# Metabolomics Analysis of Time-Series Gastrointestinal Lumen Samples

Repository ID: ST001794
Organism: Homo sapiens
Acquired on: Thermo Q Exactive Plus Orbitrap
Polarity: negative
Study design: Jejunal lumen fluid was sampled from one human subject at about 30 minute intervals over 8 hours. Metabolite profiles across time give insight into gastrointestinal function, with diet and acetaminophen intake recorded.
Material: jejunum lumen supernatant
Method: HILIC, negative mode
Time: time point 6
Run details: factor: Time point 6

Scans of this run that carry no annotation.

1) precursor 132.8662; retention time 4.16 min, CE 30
dominant (over 50%)	132.866
minor (up to 15%)	71.012, 115.002

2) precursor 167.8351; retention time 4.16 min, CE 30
dominant (over 50%)	132.866
intermediate (15 to 50%)	167.835

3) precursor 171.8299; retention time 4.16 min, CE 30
dominant (over 50%)	134.864, 136.861
intermediate (15 to 50%)	171.830

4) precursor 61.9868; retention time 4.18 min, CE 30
dominant (over 50%)	61.987

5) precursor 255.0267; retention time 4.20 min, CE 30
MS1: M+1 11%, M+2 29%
dominant (over 50%)	62.640, 85.081, 158.621, 206.280

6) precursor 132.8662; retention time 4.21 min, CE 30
dominant (over 50%)	132.866
minor (up to 15%)	71.012, 115.002

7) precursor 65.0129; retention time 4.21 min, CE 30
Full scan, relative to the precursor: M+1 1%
dominant (over 50%)	65.013
minor (up to 15%)	55.320, 56.085, 62.570

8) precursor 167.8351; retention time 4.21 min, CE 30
dominant (over 50%)	132.866
intermediate (15 to 50%)	167.835

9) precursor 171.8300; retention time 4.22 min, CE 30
dominant (over 50%)	134.864, 136.861
intermediate (15 to 50%)	171.830
minor (up to 15%)	99.924, 115.919

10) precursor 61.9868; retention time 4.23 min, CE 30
dominant (over 50%)	61.987

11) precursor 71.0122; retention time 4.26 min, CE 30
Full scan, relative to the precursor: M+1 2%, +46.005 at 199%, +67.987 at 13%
dominant (over 50%)	71.012
minor (up to 15%)	50.241, 59.161

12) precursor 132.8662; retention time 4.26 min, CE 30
dominant (over 50%)	132.866
minor (up to 15%)	71.012, 89.023, 115.002

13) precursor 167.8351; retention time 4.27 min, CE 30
dominant (over 50%)	132.866
intermediate (15 to 50%)	167.835

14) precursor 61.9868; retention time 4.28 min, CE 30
dominant (over 50%)	61.987

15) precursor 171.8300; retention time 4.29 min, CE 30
dominant (over 50%)	134.864, 136.861
intermediate (15 to 50%)	115.919, 171.830
minor (up to 15%)	99.924

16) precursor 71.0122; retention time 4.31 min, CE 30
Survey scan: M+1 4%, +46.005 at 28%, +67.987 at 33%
dominant (over 50%)	71.012
minor (up to 15%)	57.819, 59.171

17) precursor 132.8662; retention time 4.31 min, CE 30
dominant (over 50%)	132.866
minor (up to 15%)	71.012, 72.991, 115.002

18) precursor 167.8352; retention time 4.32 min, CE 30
dominant (over 50%)	132.866
intermediate (15 to 50%)	167.835

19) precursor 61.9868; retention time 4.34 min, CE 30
dominant (over 50%)	61.987

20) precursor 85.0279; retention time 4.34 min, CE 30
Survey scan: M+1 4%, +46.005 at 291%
dominant (over 50%)	55.017
intermediate (15 to 50%)	55.725, 63.254, 85.027

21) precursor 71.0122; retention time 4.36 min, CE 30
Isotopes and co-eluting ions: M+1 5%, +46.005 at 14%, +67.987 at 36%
dominant (over 50%)	71.012
minor (up to 15%)	51.221, 55.827

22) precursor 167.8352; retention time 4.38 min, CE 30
dominant (over 50%)	132.866
intermediate (15 to 50%)	167.835

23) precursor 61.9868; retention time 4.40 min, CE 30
dominant (over 50%)	61.987

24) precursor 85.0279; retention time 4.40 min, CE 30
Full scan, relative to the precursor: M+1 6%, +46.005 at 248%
dominant (over 50%)	55.017, 61.452, 62.711

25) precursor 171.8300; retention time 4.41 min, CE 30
dominant (over 50%)	134.864, 136.861
intermediate (15 to 50%)	99.924, 115.919, 171.830
minor (up to 15%)	127.956

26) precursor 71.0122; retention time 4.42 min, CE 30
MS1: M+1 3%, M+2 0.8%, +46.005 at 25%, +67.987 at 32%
dominant (over 50%)	71.012
minor (up to 15%)	54.989, 56.042

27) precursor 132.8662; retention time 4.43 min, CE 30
dominant (over 50%)	132.866
minor (up to 15%)	71.012, 72.991, 74.040, 115.002

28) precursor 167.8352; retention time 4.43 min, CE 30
dominant (over 50%)	132.866
intermediate (15 to 50%)	167.835

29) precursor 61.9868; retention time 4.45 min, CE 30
dominant (over 50%)	61.987

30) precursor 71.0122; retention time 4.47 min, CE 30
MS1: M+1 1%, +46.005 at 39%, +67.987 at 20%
dominant (over 50%)	71.012
minor (up to 15%)	59.763, 60.504, 65.244

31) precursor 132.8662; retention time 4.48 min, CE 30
dominant (over 50%)	132.866
minor (up to 15%)	71.012, 74.994, 115.002

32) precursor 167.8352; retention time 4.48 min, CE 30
dominant (over 50%)	132.866
intermediate (15 to 50%)	167.835

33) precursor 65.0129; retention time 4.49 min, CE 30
dominant (over 50%)	65.013
minor (up to 15%)	56.453

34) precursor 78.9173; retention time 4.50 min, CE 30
dominant (over 50%)	78.917

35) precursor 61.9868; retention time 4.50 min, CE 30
dominant (over 50%)	61.987

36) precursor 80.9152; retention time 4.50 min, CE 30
dominant (over 50%)	80.915

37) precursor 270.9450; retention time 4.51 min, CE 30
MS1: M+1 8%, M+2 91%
dominant (over 50%)	78.917

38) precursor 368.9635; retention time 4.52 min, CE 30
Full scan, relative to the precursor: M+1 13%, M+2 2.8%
dominant (over 50%)	80.915, 175.023
intermediate (15 to 50%)	115.002
minor (up to 15%)	169.013

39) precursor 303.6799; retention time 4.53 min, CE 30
dominant (over 50%)	222.763, 224.762
intermediate (15 to 50%)	303.680

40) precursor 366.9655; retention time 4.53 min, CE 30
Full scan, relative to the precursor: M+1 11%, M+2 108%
dominant (over 50%)	78.917, 175.023
intermediate (15 to 50%)	115.002
minor (up to 15%)	169.013, 243.051, 287.039

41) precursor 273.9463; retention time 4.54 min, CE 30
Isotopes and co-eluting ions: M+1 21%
dominant (over 50%)	80.915

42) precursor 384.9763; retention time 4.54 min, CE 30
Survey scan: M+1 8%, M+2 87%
dominant (over 50%)	127.038
intermediate (15 to 50%)	78.917, 109.028, 305.052
minor (up to 15%)	71.012, 85.028

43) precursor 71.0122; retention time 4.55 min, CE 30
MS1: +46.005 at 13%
dominant (over 50%)	71.012
minor (up to 15%)	53.002, 66.064, 68.997

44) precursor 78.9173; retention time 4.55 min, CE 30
dominant (over 50%)	78.917

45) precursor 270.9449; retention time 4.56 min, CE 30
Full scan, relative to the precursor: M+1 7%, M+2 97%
dominant (over 50%)	78.917

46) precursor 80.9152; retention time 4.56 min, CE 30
dominant (over 50%)	80.915

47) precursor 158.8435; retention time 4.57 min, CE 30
dominant (over 50%)	78.917
intermediate (15 to 50%)	158.843

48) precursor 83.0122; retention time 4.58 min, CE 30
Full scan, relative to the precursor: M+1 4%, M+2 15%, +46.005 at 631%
dominant (over 50%)	55.017, 83.012
minor (up to 15%)	64.511, 75.603

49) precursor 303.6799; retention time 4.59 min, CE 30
dominant (over 50%)	222.764, 224.762
intermediate (15 to 50%)	303.680

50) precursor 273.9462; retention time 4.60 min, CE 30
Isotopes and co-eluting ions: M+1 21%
dominant (over 50%)	80.915

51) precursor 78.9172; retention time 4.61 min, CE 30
dominant (over 50%)	78.917
